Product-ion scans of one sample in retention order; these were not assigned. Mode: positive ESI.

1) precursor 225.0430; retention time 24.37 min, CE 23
m/z 69.9130  17 / 73.0111  16 / 81.0959  16 / 85.0539  20 / 174.1370  16 / 175.0818  15 / 202.0658  36 / 225.0429  100.

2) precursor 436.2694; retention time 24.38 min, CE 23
m/z 50.0242  95 / 62.0164  100 / 358.0194  100 / 376.2831  98 / 381.7716  94.

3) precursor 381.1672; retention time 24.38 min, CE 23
m/z 141.1447  5 / 310.1825  6 / 317.0226  6 / 372.8600  7 / 381.1669  100.

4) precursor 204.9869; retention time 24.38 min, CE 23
m/z 116.0120  13 / 154.2028  15 / 202.0893  31 / 204.9871  100.

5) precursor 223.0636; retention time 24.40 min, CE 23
m/z 71.8792  20 / 126.0644  23 / 175.8487  24 / 217.9231  24 / 223.0640  100.

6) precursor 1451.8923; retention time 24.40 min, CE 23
m/z 194.9463  78 / 265.9726  76 / 276.0036  74 / 295.7225  75 / 303.3528  84 / 320.1539  72 / 447.8948  73 / 510.5055  82 / 531.2872  76 / 613.0999  100 / 634.6595  80 / 645.1644  76 / 871.7916  75.

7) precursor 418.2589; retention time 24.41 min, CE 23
m/z 60.0484  79 / 111.1221  100 / 129.9948  93 / 178.1871  93 / 234.8863  90 / 239.1525  89 / 378.0367  96.

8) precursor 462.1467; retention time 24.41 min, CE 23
m/z 52.9779  100 / 56.8622  82 / 64.7058  87 / 229.4470  88 / 256.4845  98 / 271.6381  96 / 314.3227  80 / 406.9854  83.

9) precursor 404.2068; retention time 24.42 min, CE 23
m/z 85.8633  58 / 88.9784  100 / 209.1728  62 / 211.9076  64 / 301.0069  62.

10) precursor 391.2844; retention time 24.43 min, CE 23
m/z 67.9897  50 / 88.9781  88 / 121.0335  48 / 202.0892  100 / 228.9646  60.

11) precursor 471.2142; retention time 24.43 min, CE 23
m/z 52.0305  14 / 125.0937  12 / 318.1946  14 / 471.2141  100.

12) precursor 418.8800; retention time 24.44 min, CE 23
m/z 50.0700  46 / 58.0850  48 / 72.0485  51 / 89.9325  46 / 202.0893  100 / 228.9576  46 / 228.9708  77 / 281.8698  56.

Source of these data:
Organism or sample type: Homo sapiens
Acquired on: Thermo Orbitrap Exploris 240
Study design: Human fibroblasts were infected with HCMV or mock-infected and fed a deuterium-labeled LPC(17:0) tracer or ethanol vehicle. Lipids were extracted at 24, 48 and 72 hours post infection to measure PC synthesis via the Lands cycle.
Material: cultured fibroblast cells
Time: 48 hours post infection
Strain: HFF-hTERT fibroblasts
Treatment: mock infection
Dataset: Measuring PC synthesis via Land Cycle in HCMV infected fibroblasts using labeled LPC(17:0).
